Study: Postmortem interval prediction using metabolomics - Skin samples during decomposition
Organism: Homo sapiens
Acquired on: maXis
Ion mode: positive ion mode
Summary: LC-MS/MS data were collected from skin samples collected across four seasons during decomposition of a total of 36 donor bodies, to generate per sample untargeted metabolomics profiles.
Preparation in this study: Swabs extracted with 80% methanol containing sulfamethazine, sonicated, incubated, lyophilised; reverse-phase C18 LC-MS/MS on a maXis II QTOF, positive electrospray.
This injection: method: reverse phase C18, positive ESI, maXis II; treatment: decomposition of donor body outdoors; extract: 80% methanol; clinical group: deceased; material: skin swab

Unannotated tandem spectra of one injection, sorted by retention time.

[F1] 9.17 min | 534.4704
125.097 <8>, 147.069 <12>, 163.146 <16>, 171.137 <9>, 172.142 <12>,
199.167 <12>, 227.160 <33>, 227.200 <100>, 228.199 <24>, 237.159 <15>,
272.208 <8>, 279.171 <11>, 280.230 <9>, 293.157 <14>, 308.813 <10>,
335.275 <8>, 377.266 <10>, 395.254 <9>, 407.324 <11>, 413.376 <8>,
426.777 <8>, 429.270 <11>, 489.813 <10>, 515.353 <16>, 516.395 <10>,
517.436 <12>, 531.383 <13>, 531.454 <13>

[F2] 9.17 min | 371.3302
95.073 <23>, 98.099 <14>, 107.089 <26>, 163.103 <18>, 165.156 <15>,
177.135 <19>, 178.127 <21>, 191.147 <21>, 203.178 <23>, 217.153 <29>,
219.168 <14>, 227.179 <25>, 276.270 <20>, 297.262 <27>, 327.079 <13>,
338.179 <22>, 355.064 <15>, 371.333 <100>

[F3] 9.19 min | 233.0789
179.112 <13>, 188.091 <7>, 233.078 <100>

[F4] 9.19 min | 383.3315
96.084 <51>, 105.068 <38>, 137.128 <27>, 143.074 <31>, 159.116 <57>,
161.080 <50>, 163.115 <39>, 163.154 <41>, 175.074 <51>, 175.110 <100>,
175.145 <38>, 177.133 <48>, 200.146 <53>, 229.156 <42>, 239.171 <44>,
247.247 <34>, 248.252 <52>, 288.262 <38>, 312.309 <29>, 312.334 <74>,
313.332 <30>, 328.180 <40>, 381.298 <89>

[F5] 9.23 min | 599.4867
95.089 <8>, 127.104 <6>, 181.154 <12>, 183.170 <10>, 201.145 <8>,
257.210 <5>, 354.279 <6>, 365.134 <9>, 381.291 <26>, 382.293 <7>,
383.215 <10>, 383.314 <100>, 384.325 <21>, 385.300 <8>, 397.294 <13>,
398.292 <6>, 399.294 <6>, 409.324 <9>, 437.313 <6>, 437.360 <36>,
438.364 <16>, 439.356 <8>, 453.358 <21>, 455.373 <13>, 466.389 <6>,
481.362 <6>, 581.481 <11>, 597.472 <18>

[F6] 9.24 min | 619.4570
123.123 <5>, 145.105 <5>, 151.110 <4>, 181.167 <4>, 196.127 <4>,
227.199 <7>, 239.134 <4>, 277.141 <6>, 287.262 <5>, 291.214 <5>,
337.097 <4>, 353.262 <6>, 355.231 <5>, 367.213 <5>, 367.301 <4>,
374.258 <4>, 374.968 <5>, 383.315 <13>, 399.292 <8>, 405.295 <8>,
411.940 <4>, 421.297 <5>, 475.237 <5>, 477.352 <5>, 557.513 <5>,
617.415 <10>, 617.514 <15>, 619.453 <100>

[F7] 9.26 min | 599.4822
95.089 <5>, 127.109 <6>, 182.156 <5>, 183.181 <16>, 257.191 <4>,
261.114 <5>, 353.269 <6>, 355.295 <11>, 381.299 <39>, 382.305 <15>,
383.241 <6>, 383.318 <100>, 384.299 <10>, 397.293 <25>, 398.283 <5>,
399.309 <6>, 411.379 <8>, 437.362 <46>, 438.327 <5>, 438.364 <11>,
453.361 <16>, 454.359 <10>, 455.369 <6>, 456.335 <4>, 456.374 <5>,
465.395 <6>, 597.446 <7>, 597.479 <10>

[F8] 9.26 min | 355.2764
124.123 <16>, 222.060 <6>, 224.206 <13>, 353.228 <15>, 355.281 <100>

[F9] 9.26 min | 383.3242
97.052 <72>, 129.157 <45>, 154.989 <17>, 175.103 <63>, 183.163 <75>,
191.171 <56>, 227.182 <100>, 248.246 <77>, 250.064 <53>, 322.134 <60>,
326.279 <52>, 338.673 <17>, 351.262 <79>, 381.296 <56>

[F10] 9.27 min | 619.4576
111.073 <18>, 173.112 <25>, 199.127 <18>, 225.186 <18>, 237.150 <100>,
248.187 <18>, 255.239 <18>, 288.225 <24>, 307.187 <19>, 320.317 <27>,
323.288 <26>, 324.287 <20>, 329.928 <26>, 339.293 <21>, 356.289 <37>,
383.289 <33>, 383.322 <73>, 395.359 <26>, 397.345 <23>, 411.345 <26>,
420.283 <36>, 437.371 <25>, 476.344 <23>, 477.347 <28>, 525.465 <28>,
600.514 <29>, 617.252 <20>, 617.501 <69>

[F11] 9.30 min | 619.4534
123.119 <6>, 171.132 <6>, 203.153 <5>, 237.113 <5>, 237.149 <17>,
239.163 <6>, 255.226 <12>, 279.146 <6>, 297.247 <6>, 353.239 <5>,
367.270 <5>, 383.308 <5>, 384.325 <7>, 385.303 <5>, 395.359 <5>,
401.382 <5>, 443.261 <5>, 467.411 <6>, 475.313 <5>, 582.428 <5>,
582.522 <7>, 599.492 <6>, 599.555 <5>, 616.430 <6>, 617.401 <8>,
617.455 <8>, 617.497 <10>, 619.450 <100>

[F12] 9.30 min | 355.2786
279.183 <11>, 321.306 <19>, 353.278 <15>, 353.372 <17>, 355.282 <100>

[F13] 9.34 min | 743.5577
133.088 <2>, 155.140 <2>, 175.135 <2>, 179.148 <2>, 181.129 <2>,
183.172 <3>, 211.205 <2>, 228.172 <2>, 228.207 <2>, 255.227 <6>,
272.223 <2>, 283.266 <7>, 300.221 <2>, 309.275 <14>, 310.285 <2>,
427.154 <2>, 459.382 <2>, 485.317 <2>, 515.324 <2>, 518.338 <2>,
537.465 <2>, 678.471 <2>, 739.608 <3>, 740.541 <3>, 740.591 <4>,
741.552 <7>, 741.605 <5>, 743.562 <100>

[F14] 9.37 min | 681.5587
111.109 <2>, 139.075 <3>, 167.097 <2>, 189.113 <2>, 227.080 <2>,
255.219 <3>, 271.238 <2>, 283.262 <3>, 284.273 <3>, 307.260 <3>,
308.197 <2>, 337.029 <2>, 337.105 <27>, 338.107 <4>, 365.085 <7>,
365.137 <54>, 366.096 <4>, 366.139 <9>, 377.207 <2>, 383.310 <2>,
413.315 <3>, 425.229 <2>, 678.487 <3>, 678.532 <6>, 678.628 <2>,
679.448 <4>, 679.549 <16>, 681.560 <100>

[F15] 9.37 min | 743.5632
163.058 <6>, 175.103 <7>, 193.185 <6>, 213.073 <7>, 231.139 <6>,
233.183 <6>, 265.261 <10>, 283.261 <12>, 299.257 <6>, 309.274 <43>,
310.298 <9>, 327.288 <8>, 337.107 <6>, 375.824 <6>, 377.323 <6>,
393.240 <6>, 401.240 <9>, 461.340 <7>, 467.334 <10>, 469.311 <6>,
471.123 <6>, 739.656 <8>, 740.588 <9>, 740.626 <6>, 741.495 <9>,
741.568 <19>, 741.622 <11>, 743.568 <100>

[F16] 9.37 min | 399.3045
95.084 <30>, 107.078 <10>, 135.079 <14>, 135.117 <14>, 149.095 <20>,
175.117 <17>, 183.173 <13>, 199.138 <22>, 228.126 <7>, 257.185 <9>,
257.223 <13>, 299.155 <9>, 338.116 <10>, 342.274 <3>, 369.163 <11>,
379.319 <12>, 395.834 <8>, 397.072 <5>, 397.253 <18>, 397.344 <100>

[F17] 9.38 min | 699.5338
97.096 <3>, 139.162 <2>, 159.117 <2>, 175.118 <2>, 181.156 <2>,
233.171 <2>, 242.111 <2>, 256.200 <2>, 283.260 <6>, 285.249 <2>,
307.260 <2>, 309.279 <7>, 327.250 <2>, 332.227 <2>, 397.193 <2>,
397.273 <2>, 409.242 <2>, 411.289 <2>, 411.348 <3>, 427.305 <2>,
428.306 <2>, 471.325 <2>, 482.408 <2>, 618.848 <2>, 696.791 <2>,
697.456 <2>, 697.558 <5>, 699.536 <100>

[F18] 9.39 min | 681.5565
107.086 <2>, 133.104 <2>, 157.120 <2>, 170.099 <2>, 197.966 <2>,
198.060 <2>, 198.115 <2>, 208.172 <2>, 227.204 <4>, 229.174 <3>,
255.082 <2>, 255.233 <4>, 283.259 <3>, 284.262 <5>, 307.257 <3>,
313.274 <2>, 337.106 <17>, 338.107 <6>, 364.997 <2>, 365.135 <45>,
366.134 <14>, 367.130 <2>, 399.309 <3>, 551.363 <2>, 678.538 <4>,
679.470 <4>, 679.536 <15>, 681.562 <100>

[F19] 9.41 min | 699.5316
111.114 <2>, 175.136 <1>, 183.176 <1>, 227.208 <1>, 240.201 <1>,
256.231 <2>, 257.204 <1>, 283.267 <5>, 285.236 <1>, 291.227 <2>,
295.211 <1>, 309.281 <3>, 324.258 <1>, 355.276 <1>, 359.242 <1>,
395.192 <1>, 413.300 <1>, 455.322 <1>, 465.374 <1>, 467.407 <1>,
468.373 <1>, 481.426 <1>, 492.427 <1>, 521.446 <1>, 696.576 <2>,
697.436 <1>, 697.568 <4>, 699.535 <100>

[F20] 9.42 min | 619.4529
121.101 <7>, 181.073 <12>, 231.212 <7>, 233.145 <9>, 255.232 <8>,
257.214 <7>, 258.218 <8>, 288.941 <9>, 291.907 <7>, 292.926 <7>,
305.248 <8>, 351.920 <8>, 355.201 <9>, 369.231 <7>, 377.321 <8>,
381.300 <9>, 383.265 <7>, 397.305 <11>, 399.197 <10>, 419.283 <22>,
422.273 <8>, 439.188 <9>, 439.347 <7>, 462.393 <8>, 601.488 <7>,
617.442 <8>, 617.519 <14>, 619.456 <100>

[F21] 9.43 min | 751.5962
83.093 <2>, 109.106 <2>, 170.113 <2>, 175.133 <2>, 183.214 <2>,
227.151 <4>, 227.197 <10>, 228.197 <2>, 231.119 <2>, 262.255 <2>,
283.265 <9>, 284.262 <2>, 309.283 <3>, 310.280 <2>, 454.323 <2>,
469.337 <2>, 482.354 <3>, 495.327 <2>, 496.350 <2>, 550.394 <2>,
564.438 <2>, 577.496 <3>, 736.575 <2>, 748.653 <3>, 749.289 <2>,
749.550 <2>, 749.592 <2>, 751.604 <100>

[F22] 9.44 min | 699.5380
91.055 <16>, 99.076 <16>, 111.121 <20>, 175.119 <23>, 175.146 <21>,
183.151 <14>, 233.124 <16>, 235.201 <16>, 253.256 <15>, 255.228 <16>,
283.261 <100>, 309.279 <50>, 327.290 <16>, 337.112 <15>, 353.243 <27>,
409.178 <16>, 411.327 <15>, 425.320 <31>, 438.344 <15>, 439.373 <27>,
463.383 <16>, 465.399 <15>, 468.389 <15>, 495.437 <29>, 537.443 <35>,
697.495 <24>, 697.526 <22>, 697.574 <15>

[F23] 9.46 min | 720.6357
87.049 <6>, 99.079 <7>, 117.079 <5>, 117.093 <5>, 157.121 <3>,
175.134 <5>, 177.120 <4>, 187.130 <6>, 194.076 <4>, 227.199 <5>,
241.182 <3>, 283.261 <100>, 283.308 <3>, 284.269 <14>, 291.215 <5>,
311.300 <4>, 313.203 <5>, 389.773 <4>, 390.275 <4>, 445.301 <3>,
447.293 <5>, 563.381 <3>, 575.467 <4>, 621.363 <6>, 621.421 <4>,
704.605 <4>, 717.528 <5>, 718.530 <7>

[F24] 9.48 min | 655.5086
95.091 <3>, 193.114 <3>, 198.080 <3>, 201.142 <3>, 215.161 <3>,
255.232 <3>, 273.246 <3>, 274.223 <3>, 275.169 <3>, 283.220 <3>,
283.265 <7>, 311.177 <3>, 327.241 <3>, 337.034 <3>, 337.102 <10>,
338.115 <11>, 339.110 <4>, 339.238 <3>, 376.346 <3>, 397.262 <5>,
397.291 <10>, 398.281 <4>, 426.326 <3>, 439.381 <5>, 481.366 <3>,
563.499 <4>, 653.536 <3>, 655.509 <100>

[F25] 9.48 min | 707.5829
99.079 <6>, 101.094 <4>, 117.090 <9>, 133.077 <4>, 147.065 <4>,
147.120 <4>, 173.133 <4>, 173.153 <3>, 227.171 <5>, 227.199 <41>,
228.198 <5>, 233.175 <13>, 244.026 <4>, 244.164 <4>, 255.246 <4>,
283.261 <10>, 284.263 <13>, 340.238 <4>, 365.139 <53>, 366.124 <5>,
366.156 <5>, 403.288 <3>, 427.318 <5>, 505.326 <4>, 547.455 <6>,
705.556 <4>, 705.589 <4>, 707.577 <100>

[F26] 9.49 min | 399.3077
135.123 <79>, 172.859 <21>, 175.113 <87>, 193.194 <80>, 246.132 <72>,
311.291 <97>, 343.092 <57>, 343.124 <85>, 343.334 <80>, 374.155 <49>,
397.363 <100>, 397.703 <48>

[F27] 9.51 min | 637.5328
95.041 <4>, 124.087 <3>, 157.104 <5>, 159.126 <5>, 225.111 <5>,
233.219 <4>, 297.249 <4>, 321.198 <4>, 337.105 <13>, 343.212 <4>,
353.209 <5>, 356.269 <4>, 359.164 <3>, 361.220 <4>, 365.094 <4>,
381.281 <4>, 383.270 <3>, 385.215 <5>, 411.338 <3>, 413.256 <4>,
415.404 <4>, 447.215 <4>, 621.499 <5>, 634.464 <7>, 634.543 <5>,
635.447 <9>, 635.515 <25>, 637.535 <100>

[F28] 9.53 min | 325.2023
233.909 <100>, 283.266 <76>

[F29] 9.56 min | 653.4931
170.113 <7>, 183.178 <5>, 198.156 <8>, 211.204 <5>, 245.111 <5>,
255.230 <9>, 265.225 <6>, 280.248 <5>, 291.219 <4>, 307.289 <4>,
337.028 <6>, 337.102 <100>, 337.271 <5>, 338.117 <28>, 339.065 <6>,
358.202 <5>, 399.264 <6>, 425.276 <5>, 455.327 <6>, 467.407 <5>,
471.271 <5>, 483.375 <6>, 495.398 <5>, 601.557 <7>, 650.487 <6>,
651.488 <5>, 651.535 <11>, 653.498 <57>

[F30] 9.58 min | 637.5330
95.087 <3>, 127.112 <3>, 153.126 <3>, 183.101 <2>, 187.126 <3>,
215.145 <4>, 228.198 <2>, 231.167 <3>, 263.222 <3>, 279.221 <3>,
309.285 <3>, 339.287 <5>, 339.317 <3>, 341.292 <5>, 353.274 <6>,
354.283 <2>, 355.259 <3>, 365.085 <3>, 380.214 <2>, 381.307 <3>,
382.299 <4>, 447.279 <3>, 601.374 <3>, 617.453 <5>, 617.507 <9>,
634.436 <5>, 635.489 <13>, 637.537 <100>

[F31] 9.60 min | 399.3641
97.066 <20>, 135.971 <20>, 177.127 <19>, 189.170 <19>, 203.181 <16>,
225.113 <16>, 241.186 <18>, 246.181 <17>, 261.125 <11>, 274.215 <17>,
315.129 <13>, 382.379 <18>, 397.292 <29>, 399.361 <100>

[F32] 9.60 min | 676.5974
179.077 <3>, 184.222 <3>, 209.085 <2>, 239.217 <3>, 240.168 <2>,
243.096 <4>, 245.098 <3>, 283.263 <100>, 284.233 <6>, 284.262 <18>,
285.250 <3>, 337.109 <32>, 338.116 <5>, 364.922 <3>, 365.085 <5>,
365.131 <35>, 366.054 <3>, 366.147 <9>, 422.280 <3>, 446.214 <3>,
467.323 <2>, 477.391 <3>, 615.536 <3>, 659.588 <5>, 661.556 <2>,
673.490 <2>, 673.537 <3>, 676.606 <29>

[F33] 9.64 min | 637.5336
256.154 <2>, 261.203 <2>, 267.273 <2>, 279.196 <2>, 279.236 <2>,
285.276 <3>, 309.284 <3>, 325.196 <4>, 339.290 <7>, 340.256 <4>,
353.263 <5>, 355.216 <3>, 367.207 <2>, 381.235 <2>, 383.255 <2>,
385.181 <3>, 394.009 <2>, 411.260 <2>, 515.379 <2>, 563.373 <3>,
591.397 <2>, 617.459 <2>, 617.507 <6>, 618.516 <5>, 619.587 <2>,
635.422 <3>, 635.522 <6>, 637.536 <100>

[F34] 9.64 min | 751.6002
170.126 <3>, 176.124 <3>, 203.175 <2>, 227.174 <3>, 227.202 <3>,
242.128 <2>, 261.227 <3>, 271.231 <2>, 279.055 <4>, 283.269 <4>,
304.238 <3>, 309.264 <3>, 310.281 <3>, 313.273 <3>, 336.212 <2>,
383.279 <3>, 454.361 <3>, 455.339 <3>, 467.334 <2>, 469.347 <6>,
493.353 <5>, 537.369 <2>, 577.497 <3>, 731.559 <3>, 747.571 <4>,
749.498 <4>, 749.548 <7>, 751.605 <100>

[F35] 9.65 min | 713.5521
115.072 <20>, 149.120 <9>, 183.166 <12>, 227.105 <9>, 231.106 <9>,
233.186 <8>, 236.145 <16>, 251.194 <10>, 265.241 <10>, 323.293 <9>,
366.146 <11>, 427.311 <13>, 455.298 <11>, 463.371 <10>, 469.335 <10>,
485.339 <23>, 507.367 <9>, 631.576 <8>, 638.526 <13>, 679.453 <8>,
709.565 <10>, 710.486 <8>, 710.532 <10>, 710.589 <15>, 710.636 <12>,
711.479 <9>, 711.575 <14>, 713.561 <100>

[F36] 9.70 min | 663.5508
107.053 <13>, 161.074 <13>, 195.118 <12>, 199.171 <10>, 207.165 <10>,
219.147 <12>, 227.145 <9>, 227.176 <43>, 227.198 <100>, 228.205 <23>,
251.243 <13>, 269.247 <11>, 271.271 <12>, 283.270 <16>, 284.240 <15>,
284.267 <36>, 309.278 <11>, 310.284 <13>, 351.254 <15>, 365.138 <15>,
379.379 <12>, 383.263 <17>, 383.296 <12>, 410.258 <13>, 411.352 <10>,
645.512 <11>, 661.437 <19>, 661.511 <23>

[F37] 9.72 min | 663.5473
190.148 <2>, 199.163 <4>, 223.136 <3>, 227.190 <11>, 236.217 <2>,
251.158 <3>, 283.200 <3>, 283.240 <4>, 283.258 <3>, 285.265 <3>,
325.186 <4>, 341.280 <2>, 365.141 <4>, 368.058 <3>, 377.298 <3>,
378.344 <3>, 399.307 <3>, 410.321 <3>, 426.242 <3>, 467.419 <3>,
495.382 <3>, 496.430 <3>, 608.376 <2>, 648.591 <2>, 660.509 <2>,
661.512 <3>, 661.544 <3>, 663.556 <100>

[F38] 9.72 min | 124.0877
83.064 <3>, 124.088 <100>

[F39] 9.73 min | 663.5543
101.067 <3>, 173.127 <2>, 187.158 <2>, 219.101 <4>, 225.089 <2>,
227.198 <4>, 283.222 <2>, 283.247 <3>, 283.279 <2>, 284.260 <4>,
285.253 <2>, 309.239 <2>, 317.258 <2>, 337.112 <2>, 365.100 <2>,
397.430 <2>, 419.317 <2>, 424.288 <2>, 439.389 <2>, 465.324 <2>,
617.481 <2>, 645.541 <2>, 647.457 <2>, 660.589 <2>, 661.356 <2>,
661.503 <4>, 661.603 <3>, 663.553 <100>

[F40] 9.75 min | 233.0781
233.003 <10>, 233.051 <34>, 233.081 <100>

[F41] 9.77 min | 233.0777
232.114 <14>, 232.167 <9>, 233.002 <17>, 233.080 <100>

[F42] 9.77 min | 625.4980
109.093 <3>, 143.938 <4>, 157.108 <3>, 175.137 <3>, 183.184 <4>,
207.125 <3>, 228.195 <3>, 257.192 <3>, 313.276 <4>, 367.272 <3>,
389.198 <3>, 397.352 <3>, 399.293 <3>, 409.288 <3>, 409.330 <10>,
411.344 <12>, 425.324 <8>, 426.333 <4>, 428.334 <3>, 439.344 <4>,
439.374 <4>, 454.339 <3>, 467.354 <3>, 467.401 <3>, 467.433 <4>,
622.503 <4>, 623.457 <3>, 625.501 <100>

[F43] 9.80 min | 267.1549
249.132 <12>, 267.155 <100>

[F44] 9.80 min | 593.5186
147.091 <3>, 183.142 <7>, 251.244 <6>, 283.236 <10>, 309.155 <4>,
337.096 <10>, 339.210 <4>, 355.318 <5>, 411.361 <6>, 412.359 <6>,
448.673 <5>, 460.312 <4>, 535.454 <6>, 562.916 <2>, 574.435 <10>,
579.596 <4>, 590.922 <6>, 591.485 <10>, 593.510 <100>

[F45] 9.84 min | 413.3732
109.064 <100>, 119.088 <54>, 131.095 <62>, 135.078 <90>, 164.128 <45>,
173.116 <40>, 191.144 <38>, 205.201 <27>, 213.166 <41>, 219.173 <35>,
241.190 <42>, 261.264 <32>, 273.234 <47>, 275.169 <38>, 317.323 <27>,
320.277 <15>, 340.317 <65>, 341.296 <28>, 385.044 <49>, 388.935 <35>,
395.384 <14>, 411.111 <27>, 411.359 <61>

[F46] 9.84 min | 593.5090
143.909 <1>, 165.173 <7>, 274.265 <3>, 279.152 <6>, 311.292 <6>,
323.013 <3>, 339.217 <1>, 453.311 <4>, 465.269 <3>, 466.299 <3>,
590.278 <2>, 591.450 <6>, 591.495 <12>, 593.515 <100>

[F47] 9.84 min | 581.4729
175.119 <2>, 209.097 <2>, 227.112 <3>, 228.208 <4>, 265.140 <2>,
352.719 <4>, 393.301 <3>, 404.340 <2>, 408.501 <2>, 415.276 <3>,
526.619 <2>, 574.769 <1>, 579.336 <4>, 579.459 <2>, 579.501 <2>,
581.478 <100>

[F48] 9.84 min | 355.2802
180.163 <4>, 207.992 <9>, 261.111 <11>, 279.171 <6>, 355.281 <100>

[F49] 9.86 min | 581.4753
179.124 <2>, 201.166 <3>, 233.180 <1>, 245.230 <2>, 265.133 <2>,
267.161 <2>, 268.151 <2>, 299.259 <2>, 300.239 <3>, 313.107 <1>,
333.028 <2>, 337.116 <2>, 339.101 <3>, 349.173 <1>, 355.286 <2>,
379.332 <1>, 409.271 <3>, 517.049 <2>, 523.391 <2>, 544.501 <1>,
578.340 <1>, 578.451 <2>, 579.312 <3>, 579.407 <5>, 579.452 <2>,
579.494 <3>, 579.640 <2>, 581.468 <100>

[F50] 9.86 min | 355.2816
339.246 <8>, 340.219 <8>, 353.220 <9>, 353.275 <10>, 355.285 <100>

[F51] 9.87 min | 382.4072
97.099 <15>, 102.070 <16>, 107.078 <5>, 127.116 <15>, 141.166 <4>,
244.212 <14>, 256.279 <7>, 297.052 <12>, 340.363 <13>, 380.367 <15>,
382.408 <100>
